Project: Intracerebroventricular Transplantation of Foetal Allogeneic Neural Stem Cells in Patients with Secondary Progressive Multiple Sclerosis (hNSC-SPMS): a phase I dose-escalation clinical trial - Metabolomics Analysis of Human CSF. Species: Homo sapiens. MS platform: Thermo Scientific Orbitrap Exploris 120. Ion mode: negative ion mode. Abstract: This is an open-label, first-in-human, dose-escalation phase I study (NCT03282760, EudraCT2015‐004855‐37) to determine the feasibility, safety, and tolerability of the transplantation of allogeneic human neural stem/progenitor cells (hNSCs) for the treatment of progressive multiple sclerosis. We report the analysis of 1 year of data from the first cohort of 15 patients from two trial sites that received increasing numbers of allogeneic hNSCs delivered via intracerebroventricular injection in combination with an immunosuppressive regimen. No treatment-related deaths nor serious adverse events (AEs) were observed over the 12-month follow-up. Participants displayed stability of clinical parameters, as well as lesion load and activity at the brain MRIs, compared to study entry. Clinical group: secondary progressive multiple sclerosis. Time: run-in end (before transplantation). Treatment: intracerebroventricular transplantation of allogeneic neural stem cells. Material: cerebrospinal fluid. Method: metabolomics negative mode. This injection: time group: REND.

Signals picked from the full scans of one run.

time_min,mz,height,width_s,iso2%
2.55,451.292,1.0e5,5,-
2.55,534.354,8.6e4,3,-
2.55,129.019,7.5e4,2,-
2.55,810.529,6.4e4,3,-
2.55,213.186,8.8e5,1,-
2.55,375.025,2.6e5,6,-
2.55,120.032,2.2e5,5,-
2.55,537.096,2.0e5,1,-
2.55,281.249,1.4e5,6,-
2.55,509.261,1.2e5,5,-
2.55,653.085,1.1e5,2,-
2.55,594.376,1.1e5,4,-
2.55,107.923,1.0e5,4,-
2.55,733.064,7.6e4,2,-
2.55,275.054,6.9e4,4,-
2.55,523.062,1.3e6,1,-
2.55,510.060,6.1e5,2,-
2.55,487.034,4.7e5,1,-
2.55,651.086,4.6e5,2,-
2.55,650.090,3.7e5,1,-
2.55,659.027,2.9e5,1,-
2.55,787.052,1.9e5,2,-
2.55,785.054,1.6e5,1,-
2.55,248.582,1.3e5,4,-
2.55,526.059,1.2e5,1,-
2.55,875.494,1.1e5,6,-
2.55,876.505,1.1e5,4,-
2.55,716.523,1.0e5,3,-
2.56,226.007,3.6e5,2,-
2.56,227.005,2.9e5,1,-
2.56,778.560,1.8e5,6,-
2.56,293.179,1.4e5,6,-
2.56,854.591,1.0e5,5,-
2.56,150.009,3.1e5,1,-
2.56,326.188,1.6e5,10,-
2.57,553.109,1.2e6,1,-
2.57,593.079,1.1e6,1,-
2.57,671.045,9.1e5,1,-
2.57,599.115,5.8e5,1,-
2.57,509.064,4.5e5,1,-
2.57,451.041,3.7e5,1,-
2.57,91.021,1.2e6,1,-
2.57,134.865,8.5e5,20,-
2.57,141.017,7.9e5,7,-
2.57,126.905,7.4e5,23,-
2.57,227.059,5.4e5,1,-
2.57,100.934,4.6e5,2,-
2.57,88.004,3.9e5,2,-
2.57,201.957,3.3e5,2,-
2.57,312.172,2.7e5,7,-
2.58,671.100,1.2e6,1,-
2.58,159.939,1.2e6,16,-
2.58,325.184,1.1e6,9,-
2.58,211.046,1.1e6,2,-
2.58,727.084,9.4e5,1,-
2.58,226.062,8.9e5,1,-
2.58,99.926,7.7e5,2,-
2.58,74.991,6.9e5,1,-
2.58,339.200,6.2e5,19,-
2.58,300.026,5.7e5,2,-
2.58,407.266,5.4e5,2,-
2.58,68.996,4.9e5,11,-
2.58,551.148,4.9e5,1,-
2.58,299.081,4.9e5,2,-
2.58,136.863,3.3e5,3,-
2.58,242.038,3.2e5,1,-
2.58,128.035,2.9e5,2,-
2.58,673.097,2.9e5,3,-
2.58,897.153,2.8e5,7,-
2.58,869.166,1.3e6,2,95
2.58,134.866,4.9e5,20,-
2.58,74.990,4.4e5,2,-
2.58,533.352,3.3e5,4,-
2.58,953.123,2.9e5,2,-
2.58,180.034,2.2e5,2,-
2.59,136.892,1.1e6,2,-
2.59,929.133,5.0e5,7,106
2.59,897.186,3.4e5,2,-
2.59,375.042,2.2e5,3,-
2.59,595.102,5.8e5,1,-
2.59,443.242,5.6e5,2,-
2.59,297.244,5.2e5,2,-
2.59,774.544,3.9e5,2,-
2.59,194.906,2.6e5,4,-
2.59,103.004,2.5e5,2,-
2.59,411.169,2.2e5,1,-
2.59,377.299,2.1e5,10,-
2.60,367.262,1.1e6,11,-
2.60,375.025,2.6e5,1,-
2.60,454.274,1.6e5,1,-
2.60,808.133,8.7e5,5,-
2.60,932.131,3.2e5,5,-
2.60,645.130,2.2e5,2,-
2.60,669.175,1.9e5,2,-
2.60,579.070,1.6e5,1,-
2.60,646.131,1.5e5,1,-
2.60,944.185,1.4e5,2,-
2.60,655.159,1.4e5,2,-
2.60,594.377,9.1e4,6,-
2.60,366.222,2.2e5,2,-
2.60,161.046,2.1e5,12,-
2.60,374.044,2.0e5,2,-
2.60,403.325,1.8e5,5,-
2.60,876.505,1.2e5,5,-
2.60,352.206,9.9e4,2,-
2.60,655.068,9.6e4,4,-
2.60,609.154,8.7e4,2,-
2.61,513.088,8.7e5,1,53
2.61,537.132,5.4e5,1,-
2.61,387.061,4.2e5,1,-
2.61,477.111,3.0e5,1,-
2.61,540.107,1.4e5,2,-
2.61,149.010,6.4e5,1,-
2.61,600.110,2.9e5,1,30
2.62,573.091,1.3e6,2,54
2.62,389.077,8.5e5,1,-
2.62,357.014,6.4e5,2,-
2.62,298.046,3.9e5,2,-
2.62,674.129,3.9e5,1,-
2.62,299.044,3.3e5,2,-
2.62,167.020,3.0e5,1,-
2.62,524.080,2.5e5,2,-
2.62,450.061,1.9e5,2,-
2.62,577.085,1.7e5,1,-
2.62,659.027,1.4e5,1,-
2.62,451.041,1.3e5,2,-
2.62,833.170,1.2e5,3,-
2.62,424.074,1.2e5,3,-
2.62,583.101,8.9e4,2,-
2.62,579.358,8.2e4,3,-
2.62,831.155,8.1e4,4,-
2.62,467.053,8.1e4,1,-
2.62,955.175,5.9e4,2,-
2.62,372.065,1.2e6,1,-
2.62,807.135,1.0e6,5,-
2.62,373.063,1.0e6,1,-
2.62,861.075,8.9e5,5,-
2.62,616.105,4.4e5,2,34
2.62,391.019,4.0e5,2,-
2.62,805.105,2.5e5,5,-
2.62,507.085,1.9e5,1,-
2.62,277.217,1.8e5,1,-
2.62,581.104,1.4e5,5,-
2.62,535.098,1.2e5,3,-
2.62,248.582,1.2e5,4,-
2.62,393.016,9.7e4,1,-
2.62,898.153,8.5e4,5,-
2.62,341.197,7.0e4,4,-
2.63,553.109,3.4e5,2,36
2.63,377.004,1.5e5,2,-
2.63,823.115,1.2e5,4,-
2.63,357.050,1.2e5,3,-
2.63,582.105,8.8e4,2,-
2.63,826.560,6.4e4,2,-
2.63,269.212,6.2e4,4,-
2.63,78.919,4.9e5,40,-
2.63,449.044,3.9e5,2,-
2.63,671.045,2.2e5,2,-
2.63,377.300,2.2e5,2,-
2.63,327.233,2.1e5,1,-
2.63,731.048,1.6e5,1,-
2.63,597.100,1.4e5,2,-
2.63,654.085,1.3e5,2,-
2.63,433.012,1.2e5,1,-
2.63,731.176,6.6e4,2,-
2.63,116.951,6.2e4,2,-
2.64,725.087,9.0e5,1,73
2.64,695.312,8.3e5,1,-
2.64,681.296,4.8e5,1,-
2.64,595.102,4.4e5,2,-
2.64,676.108,2.8e5,2,-
2.64,753.226,2.5e5,1,-
2.64,613.076,1.7e5,3,-
2.64,863.074,6.1e5,5,32
2.64,803.107,4.8e5,6,-
2.64,809.133,4.5e5,5,19
2.64,804.107,4.1e5,6,-
2.64,787.146,1.3e5,2,-
2.64,218.852,1.2e5,5,-
2.64,538.114,1.1e5,1,-
2.64,786.144,9.7e4,4,-
2.64,832.153,9.1e4,2,-
2.64,146.912,8.8e4,5,-
2.64,843.594,7.8e4,2,-
2.64,948.142,6.9e4,2,-
2.64,451.023,6.8e4,1,-
2.64,893.156,1.1e6,6,71
2.64,449.060,5.9e5,1,-
2.64,537.114,1.8e5,2,-
2.64,256.236,1.3e5,10,-
2.64,160.943,1.3e5,8,-
2.64,359.011,9.3e4,3,-
2.64,291.200,8.1e4,5,-
2.64,74.991,6.9e4,2,-
2.64,255.088,6.3e4,4,-
2.64,116.910,5.9e4,3,-
2.65,239.202,1.3e6,1,-
2.65,372.294,1.4e5,4,-
2.65,647.110,1.2e6,1,67
2.65,657.139,4.8e5,1,-
2.65,298.046,4.0e5,1,-
2.65,674.128,3.2e5,2,31
2.65,298.051,1.5e5,1,-
2.65,786.109,1.3e5,4,-
2.65,655.085,8.2e4,4,-
2.65,351.052,6.7e4,4,-
2.65,116.947,6.5e4,3,-
2.66,537.132,8.8e5,1,-
2.66,248.080,4.5e5,11,-
2.66,417.341,4.2e5,9,-
2.66,523.117,3.8e5,1,-
2.66,65.015,3.3e5,5,-
2.66,315.058,3.2e5,2,-
2.66,135.895,8.6e4,1,-
2.66,900.505,6.0e4,3,-
2.66,725.087,8.7e5,1,76
2.66,729.085,2.0e5,3,-
2.66,752.106,1.4e5,2,44
2.66,433.103,9.4e4,4,-
2.66,157.123,9.3e4,2,-
2.66,157.087,9.3e4,1,-
2.66,540.107,9.2e4,1,-
2.66,850.490,8.5e4,4,-
2.66,279.164,7.7e4,3,-
2.67,513.088,3.8e5,1,59
2.67,477.111,2.3e5,1,-
2.67,446.085,1.1e5,3,-
2.67,789.035,4.3e5,2,-
2.67,127.897,8.9e4,5,-
2.68,89.024,6.6e5,9,-
2.68,790.036,3.9e5,1,-
2.68,168.989,1.3e5,4,-
2.68,116.913,8.7e4,2,-
2.68,597.368,8.5e4,1,-
2.68,161.914,7.8e4,6,-
2.68,155.002,1.0e6,1,-
2.68,374.117,8.5e5,2,-
2.68,127.001,4.8e5,1,-
2.68,221.121,3.6e5,10,-
2.68,593.177,3.5e5,1,-
2.68,830.592,3.2e5,3,-
2.68,868.608,3.1e5,2,-
2.68,761.581,3.0e5,1,-
2.68,103.040,2.8e5,2,-
2.68,774.544,2.5e5,1,-
2.68,792.533,2.5e5,2,-
2.68,128.035,2.3e5,2,-
2.68,165.019,2.2e5,2,-
2.68,864.576,2.2e5,4,-
2.68,129.056,1.8e5,4,-
2.68,766.539,1.6e5,2,-
2.68,173.082,1.6e5,2,-
2.68,854.591,1.5e5,5,-
2.68,742.539,1.5e5,2,-
2.68,285.083,1.4e5,2,-
2.68,465.307,1.3e5,4,-
2.68,281.249,1.3e5,5,-
2.68,826.560,1.3e5,5,-
2.68,768.531,1.2e5,2,-
2.68,579.161,1.2e5,2,-
2.68,747.565,1.1e5,2,-
2.68,724.529,1.1e5,3,-
2.68,121.030,1.0e5,6,-
2.68,116.972,9.8e4,1,-
2.68,313.238,9.7e4,1,-
2.68,828.575,9.6e4,4,-
2.68,844.563,9.5e4,2,-
2.68,171.139,9.2e4,6,-
2.68,392.317,9.2e4,8,-
2.68,71.014,9.1e4,8,-
2.68,903.525,6.7e4,4,-
2.68,391.289,6.5e4,5,-
2.68,131.035,6.3e4,4,-
2.68,273.098,6.1e4,2,-
2.69,816.576,1.3e6,1,-
2.69,347.076,1.3e6,2,54
2.69,358.104,9.8e5,2,11
2.69,227.202,6.7e5,2,-
2.69,239.077,6.1e5,2,-
2.69,792.576,5.5e5,1,-
2.69,315.093,5.3e5,2,-
2.69,844.607,5.0e5,2,-
2.69,283.264,4.8e5,17,-
2.69,281.070,4.7e5,2,-
2.69,521.137,4.1e5,2,-
2.69,88.004,3.7e5,2,-
2.69,659.027,3.3e5,2,27
2.69,391.125,3.2e5,1,-
2.69,778.560,2.8e5,2,-
2.69,842.591,2.6e5,2,-
2.69,803.563,2.5e5,2,-
2.69,134.047,2.5e5,2,-
2.69,840.575,2.1e5,2,-
2.69,716.524,2.1e5,2,-
2.69,119.933,2.0e5,2,-
2.69,785.054,1.8e5,1,-
2.69,149.061,1.6e5,2,-
2.69,241.217,1.6e5,2,-
2.69,850.559,1.6e5,2,-
2.69,94.981,1.4e5,4,-
2.69,115.004,1.2e5,2,-
2.69,792.554,1.1e5,2,-
2.69,107.923,1.1e5,3,-
2.69,159.066,1.0e5,6,-
2.69,84.951,9.7e4,8,-
2.69,179.035,9.0e4,3,-
2.69,267.055,8.9e4,2,-
2.69,275.054,7.9e4,7,-
2.69,731.067,6.4e5,2,38
2.69,593.373,2.5e5,3,-
2.69,520.393,2.4e5,8,-
2.69,449.294,1.8e5,6,-
2.69,789.548,1.6e5,3,-
2.69,403.289,1.3e5,2,-
2.69,340.203,1.1e5,11,-
2.69,653.072,9.2e4,4,-
2.69,505.051,8.3e4,6,-
2.69,465.110,6.9e4,2,-
2.69,367.358,6.5e4,4,-
2.69,509.261,6.3e4,2,-
2.69,431.087,4.8e5,2,-
2.69,136.863,2.4e5,4,-
2.69,101.024,2.4e5,11,-
2.69,112.955,1.2e5,11,-
2.69,512.361,6.7e4,5,-
2.70,377.290,3.1e5,11,-
2.70,463.059,3.1e5,1,-
2.70,900.182,2.0e5,7,-
2.70,282.995,1.3e5,1,-
2.70,372.065,1.2e6,1,-
2.70,300.026,9.8e5,1,-
2.70,498.093,9.5e5,2,-
2.70,373.063,7.2e5,1,-
2.70,389.077,6.0e5,1,-
2.70,500.089,4.7e5,2,-
2.70,167.020,2.5e5,2,-
2.70,524.112,2.4e5,1,-
2.70,248.582,1.1e5,5,-
2.70,126.936,8.3e4,3,-
2.70,649.106,8.2e4,2,-
2.71,523.079,3.1e5,2,-
2.71,431.033,2.5e5,4,-
2.71,597.081,2.5e5,2,-
2.71,649.089,1.7e5,1,-
2.71,524.062,1.5e5,1,-
2.71,467.123,1.2e5,3,-
2.71,118.016,9.1e4,3,-
2.71,225.032,9.0e4,3,-
2.71,521.083,1.2e6,2,-
2.71,789.035,8.5e5,1,50
2.71,595.101,2.7e5,1,35
2.71,136.863,1.8e5,1,-
2.71,581.049,1.7e5,1,-
2.71,275.036,7.9e4,2,-
2.71,876.504,6.0e4,1,-
2.72,521.100,4.5e5,4,-
2.72,818.178,1.1e5,4,-
2.72,821.117,7.9e5,3,62
2.72,857.093,7.8e5,3,92
2.72,898.182,6.3e5,6,-
2.72,876.159,1.4e5,4,-
2.72,115.040,9.4e4,4,-
2.72,807.157,8.6e4,3,-
2.72,179.056,8.3e4,5,-
2.72,74.991,8.1e4,4,-
2.72,805.105,6.2e4,3,-
2.73,645.130,4.8e5,4,-
2.73,120.032,2.7e5,16,-
2.73,672.149,1.1e5,2,-
2.73,747.566,7.1e4,2,-
2.73,375.275,1.3e6,1,-
2.73,951.125,5.5e5,5,78
2.73,361.259,3.5e5,2,-
2.73,351.231,2.3e5,1,-
2.73,463.328,1.7e5,2,-
2.73,647.110,9.6e4,2,-
2.73,896.183,1.1e6,5,-
2.73,557.497,4.3e5,1,-
2.73,610.154,1.7e5,4,-
2.73,449.312,1.4e5,1,-
2.73,323.190,1.2e5,1,-
2.73,901.180,1.1e5,3,-
2.73,956.122,8.7e4,2,-
2.73,805.579,8.6e4,2,-
2.73,167.045,7.6e4,3,-
2.74,107.923,1.0e5,3,-
2.74,279.164,9.6e4,3,-
2.74,403.306,9.5e4,8,-
2.74,146.035,7.5e4,4,-
2.74,135.042,6.5e4,4,-
2.74,685.115,2.1e5,2,-
2.74,659.027,1.2e5,2,-
2.74,66.010,1.0e5,5,-
2.74,298.156,1.0e5,2,-
2.74,207.106,8.1e4,2,-
2.74,287.994,8.0e4,4,-
2.75,300.026,4.6e5,2,-
2.75,611.152,1.7e5,2,-
2.75,150.009,1.2e5,4,-
2.75,317.107,1.0e5,2,-
